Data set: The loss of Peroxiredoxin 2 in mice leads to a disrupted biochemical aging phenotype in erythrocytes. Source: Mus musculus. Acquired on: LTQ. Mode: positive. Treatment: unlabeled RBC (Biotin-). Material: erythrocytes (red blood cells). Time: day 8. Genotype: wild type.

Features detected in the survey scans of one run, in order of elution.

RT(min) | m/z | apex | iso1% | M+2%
5.56 | 632.5 | 2.0e4 | - | -
5.56 | 862.3 | 1.9e4 | - | -
5.56 | 745.3 | 1.5e4 | - | -
5.56 | 341.2 | 7.9e4 | - | -
5.56 | 449.8 | 7.6e4 | - | -
5.56 | 339.2 | 5.9e4 | - | -
5.56 | 424.2 | 5.6e4 | - | -
5.56 | 782.4 | 4.5e4 | - | -
5.56 | 856.6 | 3.2e4 | - | -
5.56 | 670.6 | 2.9e4 | - | -
5.56 | 358.2 | 2.6e4 | - | -
5.56 | 284.2 | 2.6e4 | - | -
5.56 | 232.1 | 2.6e4 | - | -
5.56 | 564.3 | 2.5e4 | - | -
5.56 | 668.3 | 2.5e4 | - | -
5.56 | 264.2 | 1.9e4 | - | -
5.56 | 753.8 | 1.3e4 | - | -
5.56 | 657.0 | 1.2e4 | - | -
5.57 | 486.2 | 5.0e4 | - | -
5.57 | 667.7 | 3.7e4 | - | -
5.57 | 801.5 | 3.1e4 | - | -
5.57 | 789.5 | 2.8e4 | - | -
5.57 | 284.4 | 2.4e4 | - | -
5.57 | 818.1 | 2.0e4 | - | -
5.57 | 646.2 | 1.4e4 | - | -
5.58 | 558.3 | 6.1e4 | 37 | -
5.58 | 638.5 | 3.5e4 | - | -
5.58 | 508.1 | 2.6e4 | - | -
5.58 | 871.5 | 2.4e4 | - | -
5.58 | 525.7 | 2.1e4 | - | -
5.58 | 235.1 | 2.0e4 | - | -
5.58 | 267.4 | 1.6e4 | - | -
5.58 | 624.1 | 1.3e4 | - | -
5.58 | 540.4 | 3.1e4 | - | -
5.58 | 269.2 | 2.6e4 | - | -
5.59 | 506.2 | 6.0e4 | 44 | -
5.59 | 625.4 | 5.6e4 | - | -
5.59 | 271.3 | 4.3e4 | - | -
5.59 | 451.2 | 3.7e4 | - | -
5.59 | 306.0 | 2.2e4 | - | -
5.59 | 759.4 | 1.9e4 | - | -
5.59 | 606.5 | 1.6e4 | - | -
5.59 | 698.4 | 1.6e4 | - | -
5.59 | 291.3 | 1.5e4 | - | -
5.59 | 695.1 | 7.3e4 | 39 | -
5.59 | 694.2 | 7.0e4 | - | -
5.59 | 452.2 | 4.0e4 | - | -
5.59 | 697.1 | 3.7e4 | 40 | -
5.59 | 620.3 | 3.0e4 | - | -
5.59 | 740.3 | 2.6e4 | - | -
5.59 | 855.5 | 2.1e4 | - | -
5.59 | 309.3 | 2.0e4 | - | -
5.59 | 566.4 | 1.9e4 | - | -
5.59 | 728.7 | 1.6e4 | - | -
5.59 | 260.2 | 1.5e4 | - | -
5.60 | 164.9 | 5.2e4 | - | -
5.60 | 556.2 | 5.1e4 | - | -
5.60 | 411.5 | 4.6e4 | - | -
5.60 | 672.4 | 3.6e4 | - | -
5.60 | 631.5 | 3.5e4 | - | -
5.60 | 364.3 | 3.0e4 | - | -
5.60 | 298.2 | 2.8e4 | - | -
5.60 | 493.6 | 2.4e4 | - | -
5.60 | 495.3 | 2.3e4 | - | -
5.60 | 510.3 | 2.3e4 | - | -
5.60 | 213.1 | 2.2e4 | - | -
5.60 | 686.1 | 1.7e4 | - | -
5.60 | 744.1 | 1.5e4 | - | -
5.61 | 450.1 | 7.8e4 | - | -
5.61 | 435.3 | 6.8e4 | - | -
5.61 | 880.9 | 6.5e4 | 80 | -
5.61 | 342.2 | 3.9e4 | - | -
5.61 | 494.3 | 3.6e4 | - | -
5.61 | 492.4 | 3.4e4 | - | -
5.61 | 188.2 | 2.2e4 | - | -
5.61 | 702.2 | 2.0e4 | - | -
5.61 | 230.2 | 2.0e4 | - | -
5.61 | 184.2 | 1.8e4 | - | -
5.61 | 747.5 | 1.7e4 | - | -
5.61 | 588.3 | 1.7e4 | - | -
5.61 | 104.2 | 1.6e4 | - | -
5.61 | 770.7 | 1.6e4 | - | -
5.61 | 701.3 | 1.5e4 | - | -
5.61 | 608.3 | 1.5e4 | - | -
5.61 | 840.1 | 1.5e4 | - | -
5.61 | 853.6 | 6.8e4 | - | -
5.61 | 887.4 | 5.7e4 | - | -
5.61 | 808.3 | 4.1e4 | - | -
5.61 | 857.6 | 4.0e4 | - | -
5.61 | 914.2 | 3.9e4 | - | -
5.61 | 436.3 | 3.7e4 | - | -
5.61 | 784.4 | 3.1e4 | - | -
5.61 | 775.1 | 2.8e4 | - | -
5.61 | 630.3 | 2.7e4 | - | -
5.61 | 593.4 | 2.6e4 | - | -
5.61 | 707.7 | 2.5e4 | - | -
5.61 | 617.6 | 2.5e4 | - | -
5.61 | 644.3 | 2.5e4 | - | -
5.61 | 415.3 | 1.9e4 | - | -
5.61 | 774.4 | 1.7e4 | - | -
